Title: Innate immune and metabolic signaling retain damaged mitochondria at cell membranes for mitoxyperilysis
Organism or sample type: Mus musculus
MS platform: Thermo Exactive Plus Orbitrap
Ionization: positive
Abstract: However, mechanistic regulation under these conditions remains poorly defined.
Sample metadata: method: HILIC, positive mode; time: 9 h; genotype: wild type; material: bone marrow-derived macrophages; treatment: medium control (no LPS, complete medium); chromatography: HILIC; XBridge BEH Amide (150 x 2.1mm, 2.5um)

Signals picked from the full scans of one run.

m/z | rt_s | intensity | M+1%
834.5215 | 321 | 3.1e5 | -
133.9823 | 321 | 2.6e5 | -
806.4889 | 321 | 2.5e5 | -
725.5266 | 321 | 2.5e5 | -
716.5196 | 321 | 2.3e5 | -
549.4871 | 321 | 2.3e5 | -
132.0766 | 321 | 2.2e5 | -
690.5033 | 321 | 2.0e5 | -
203.1751 | 321 | 2.0e5 | -
853.4771 | 321 | 2.0e5 | -
88.0504 | 321 | 1.9e5 | -
393.2963 | 321 | 1.9e5 | -
756.4748 | 321 | 1.8e5 | -
82.9448 | 323 | 1.9e6 | -
183.0990 | 323 | 1.5e6 | 10
678.5036 | 323 | 1.3e6 | 33
167.0789 | 323 | 1.0e6 | -
174.9975 | 323 | 1.0e6 | -
86.0837 | 323 | 7.4e5 | -
700.4857 | 323 | 7.3e5 | 37
123.0914 | 323 | 5.7e5 | -
254.2219 | 323 | 5.1e5 | -
537.2587 | 323 | 3.6e5 | -
714.5013 | 323 | 2.8e5 | -
185.1809 | 323 | 2.5e5 | -
736.5399 | 323 | 2.1e5 | -
291.1460 | 325 | 4.8e5 | -
196.9794 | 325 | 3.6e5 | -
140.0680 | 325 | 2.2e5 | -
212.1754 | 325 | 1.9e5 | -
329.2415 | 325 | 1.9e5 | -
712.4853 | 325 | 1.8e5 | -
138.0912 | 328 | 7.9e5 | -
136.0616 | 328 | 5.6e5 | -
257.0987 | 328 | 4.0e5 | -
128.0704 | 328 | 2.1e5 | -
107.9666 | 330 | 1.7e6 | -
74.0795 | 330 | 6.8e5 | -
74.1136 | 332 | 5.2e5 | -
74.1029 | 332 | 3.5e5 | -
